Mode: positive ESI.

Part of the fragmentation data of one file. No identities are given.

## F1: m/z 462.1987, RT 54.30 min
strong (>30%): 373.1889 462.1987
